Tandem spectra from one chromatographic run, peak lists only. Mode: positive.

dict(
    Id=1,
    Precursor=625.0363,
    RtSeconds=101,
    masses=np.array([477.9871,540.0037,558.0137,622.0267,623.0294]),
    heights=np.array([43,108,40,999,172])
)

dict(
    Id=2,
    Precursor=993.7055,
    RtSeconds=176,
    masses=np.array([84.0809,129.1013,213.0862,216.1349,217.0785,226.1171,240.1311,244.1267,245.1324,344.1311,355.1603,373.1680,386.1865,544.1987,585.2485,619.2975,622.0281,794.1617,831.4060,839.3897,990.5013,993.7002]),
    heights=np.array([131,999,130,76,92,401,168,240,159,90,77,88,73,134,71,68,81,69,107,81,77,486])
)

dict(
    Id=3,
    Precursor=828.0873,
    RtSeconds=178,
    masses=np.array([84.0801,102.0533,129.1012,183.1471,187.0680,213.0834,216.1319,217.0796,226.1173,230.1130,240.1313,244.1287,258.1057,313.1870,344.1289,355.1604,442.2303,544.2061,585.2505,773.8994,787.3303,828.0798]),
    heights=np.array([170,71,999,87,63,90,62,84,203,56,133,139,63,67,69,58,72,68,66,71,67,127])
)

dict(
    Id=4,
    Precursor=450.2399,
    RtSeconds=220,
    masses=np.array([177.1109,218.0985,284.1356,425.2201,447.2329,447.7372,448.2333,450.2414]),
    heights=np.array([38,34,40,39,202,127,49,999])
)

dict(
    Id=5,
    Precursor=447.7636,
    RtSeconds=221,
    masses=np.array([89.0592,233.0704,425.2266]),
    heights=np.array([653,766,999])
)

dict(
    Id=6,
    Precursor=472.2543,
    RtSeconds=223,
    masses=np.array([133.0837,251.0814,262.1205,469.2477,469.7502,470.2493,472.2548]),
    heights=np.array([45,21,22,114,103,34,999])
)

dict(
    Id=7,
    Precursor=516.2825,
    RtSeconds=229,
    masses=np.array([133.0851,513.2750,513.7653,516.2793]),
    heights=np.array([40,114,55,999])
)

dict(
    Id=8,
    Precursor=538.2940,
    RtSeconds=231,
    masses=np.array([89.0585,133.0869,166.0883,177.1084,535.2853,535.7816,536.2933,536.7833,538.2929]),
    heights=np.array([34,28,15,21,54,59,24,13,999])
)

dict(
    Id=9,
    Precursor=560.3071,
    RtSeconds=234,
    masses=np.array([89.0613,133.0862,144.0760,177.1095,221.1312,535.2957,557.2949,557.8002,558.3018,560.3066]),
    heights=np.array([9,18,27,8,10,9,79,60,9,999])
)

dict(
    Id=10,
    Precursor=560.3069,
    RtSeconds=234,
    masses=np.array([133.0855,144.0755,557.2941,557.8025,560.3057]),
    heights=np.array([37,42,93,46,999])
)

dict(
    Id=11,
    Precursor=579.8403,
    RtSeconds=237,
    masses=np.array([89.0589,133.0821,144.0761,177.1143,284.1375]),
    heights=np.array([489,999,882,961,648])
)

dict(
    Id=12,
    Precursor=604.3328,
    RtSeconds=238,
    masses=np.array([89.0606,133.0836,144.0758,166.0897,177.1088,221.1349,601.3240,601.8254,602.3311,604.3336]),
    heights=np.array([11,32,22,15,15,15,64,37,14,999])
)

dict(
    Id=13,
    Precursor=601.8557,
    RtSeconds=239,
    masses=np.array([89.0584,133.0846,144.0748,166.0870,177.1088]),
    heights=np.array([542,896,679,491,999])
)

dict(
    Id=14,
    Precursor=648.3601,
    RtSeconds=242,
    masses=np.array([89.0604,129.1013,133.0833,144.0768,166.0873,177.1138,240.1107,645.3511,645.8573,646.3491,648.3591]),
    heights=np.array([16,11,44,41,35,20,9,57,34,19,999])
)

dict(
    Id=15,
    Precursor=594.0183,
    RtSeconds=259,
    masses=np.array([58.0420,73.0303,80.0548,87.0432,89.0595,102.0673,111.0697,117.0916,124.0790,131.0697,133.0848,137.0639,139.0508,144.0769,146.0919,155.0976,166.0876,174.0738,177.1113,178.1145,221.1362,232.1261]),
    heights=np.array([77,77,106,45,557,305,76,57,303,49,999,68,45,126,88,118,95,63,376,88,105,45])
)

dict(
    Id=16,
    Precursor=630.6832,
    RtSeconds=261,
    masses=np.array([73.0294,80.0546,89.0599,102.0667,124.0792,131.0692,133.0848,134.0911,144.0758,146.0915,155.0973,166.0889,177.1114,188.1002,210.1142,221.1354,331.1721,525.2827,613.3372,628.6806,629.0150,630.6849]),
    heights=np.array([43,60,295,155,83,39,550,59,373,64,71,149,310,75,39,96,48,40,51,278,229,999])
)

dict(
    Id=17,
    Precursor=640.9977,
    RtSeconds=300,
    masses=np.array([73.0259,80.0553,87.0445,89.0592,102.0675,117.0899,124.0794,133.0846,137.0601,144.0762,146.0920,155.0959,166.0887,168.1050,177.1106,188.1038,190.1165,192.0959,212.1306,221.1394,265.1627,602.0166]),
    heights=np.array([95,121,88,586,401,87,544,999,91,286,220,90,286,135,506,153,91,88,96,167,91,166])
)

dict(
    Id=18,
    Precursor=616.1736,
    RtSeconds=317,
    masses=np.array([146.0922,274.9341,290.9252,351.9575,393.9691,413.9743,415.9764,457.9829,475.9931,477.9882,540.0030,557.1616,558.0141,558.1625,614.1887,616.1750]),
    heights=np.array([67,61,62,65,152,113,90,120,147,119,419,282,101,160,72,999])
)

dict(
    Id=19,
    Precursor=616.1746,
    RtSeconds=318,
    masses=np.array([89.0601,393.9658,413.9744,415.9684,455.9879,457.9915,475.9855,477.9869,540.0060,557.1608,558.0161,558.1652,614.1824,616.1740]),
    heights=np.array([120,160,127,214,159,108,136,191,642,530,160,141,90,999])
)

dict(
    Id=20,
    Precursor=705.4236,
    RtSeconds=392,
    masses=np.array([89.0580,133.0843,144.0736,147.0789,166.0906,177.1099,247.2026,644.0027,705.4185]),
    heights=np.array([51,132,48,42,41,39,55,129,999])
)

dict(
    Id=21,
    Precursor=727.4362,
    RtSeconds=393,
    masses=np.array([133.0850,144.0759,247.2051,724.4260,727.4360]),
    heights=np.array([105,52,94,77,999])
)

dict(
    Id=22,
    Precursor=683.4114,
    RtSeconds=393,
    masses=np.array([89.0594,133.0864,680.3987,680.9028,683.4062]),
    heights=np.array([72,118,55,76,999])
)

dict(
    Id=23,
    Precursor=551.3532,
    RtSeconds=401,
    masses=np.array([184.0709,425.2041,551.3549]),
    heights=np.array([151,26,999])
)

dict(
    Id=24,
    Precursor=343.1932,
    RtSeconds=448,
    masses=np.array([128.9865,153.0226,189.0427,193.0557,201.0423,223.0624,229.0730,263.0952,343.1939]),
    heights=np.array([39,35,42,48,56,49,41,37,999])
)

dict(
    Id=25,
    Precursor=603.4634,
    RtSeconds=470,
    masses=np.array([321.2084,322.2115,339.2195,340.2228,357.2317,358.2316]),
    heights=np.array([335,62,999,213,249,51])
)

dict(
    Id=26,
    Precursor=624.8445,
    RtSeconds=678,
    masses=np.array([158.9616,216.9205,226.9481,393.9700,477.9852,540.0045,558.0179,622.0259,623.0306]),
    heights=np.array([36,50,35,42,47,134,54,999,166])
)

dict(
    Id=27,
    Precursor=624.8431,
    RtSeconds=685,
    masses=np.array([158.9622,216.9217,226.9505,393.9702,455.9861,477.9900,540.0023,622.0269,623.0295]),
    heights=np.array([35,58,64,33,38,34,113,999,127])
)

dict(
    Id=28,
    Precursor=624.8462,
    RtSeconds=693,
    masses=np.array([158.9623,216.9210,226.9496,477.9887,540.0065,558.0228,622.0270,623.0291]),
    heights=np.array([56,35,82,36,117,30,999,133])
)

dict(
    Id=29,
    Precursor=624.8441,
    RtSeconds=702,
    masses=np.array([158.9637,216.9225,226.9501,393.9727,455.9841,475.9900,477.9892,540.0037,558.0095,622.0264,623.0320]),
    heights=np.array([83,70,105,40,31,37,38,113,39,999,180])
)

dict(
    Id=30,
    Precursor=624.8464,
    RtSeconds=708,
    masses=np.array([158.9625,216.9200,218.9190,226.9497,477.9890,540.0045,541.0162,622.0272,623.0309]),
    heights=np.array([56,74,41,120,48,147,31,999,172])
)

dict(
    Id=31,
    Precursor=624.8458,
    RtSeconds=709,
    masses=np.array([158.9630,216.9204,226.9503,477.9867,540.0042,558.0112,622.0272,623.0328]),
    heights=np.array([75,81,121,43,107,32,999,145])
)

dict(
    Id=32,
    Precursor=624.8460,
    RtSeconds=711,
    masses=np.array([90.9762,158.9634,216.9211,226.9497,477.9851,540.0032,558.0167,622.0266,623.0311]),
    heights=np.array([48,65,55,125,51,84,42,999,137])
)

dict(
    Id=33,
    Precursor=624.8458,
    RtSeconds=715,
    masses=np.array([158.9634,216.9207,226.9503,475.9887,477.9858,540.0025,558.0138,622.0274,623.0310]),
    heights=np.array([81,97,68,37,42,117,35,999,158])
)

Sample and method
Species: Homo sapiens
Acquired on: impact
Study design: Metabolomics of intestinal biopsies from people with inflammatory bowel disease (IBD), sampled at several time points. Runs include blanks, solvent tests, standard mixes and a pooled QC alongside the biopsy samples.
Clinical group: inflammatory bowel disease
Material: intestinal biopsy
Keywords: IBD, Biopsy, GNPS, metabolomics
Repository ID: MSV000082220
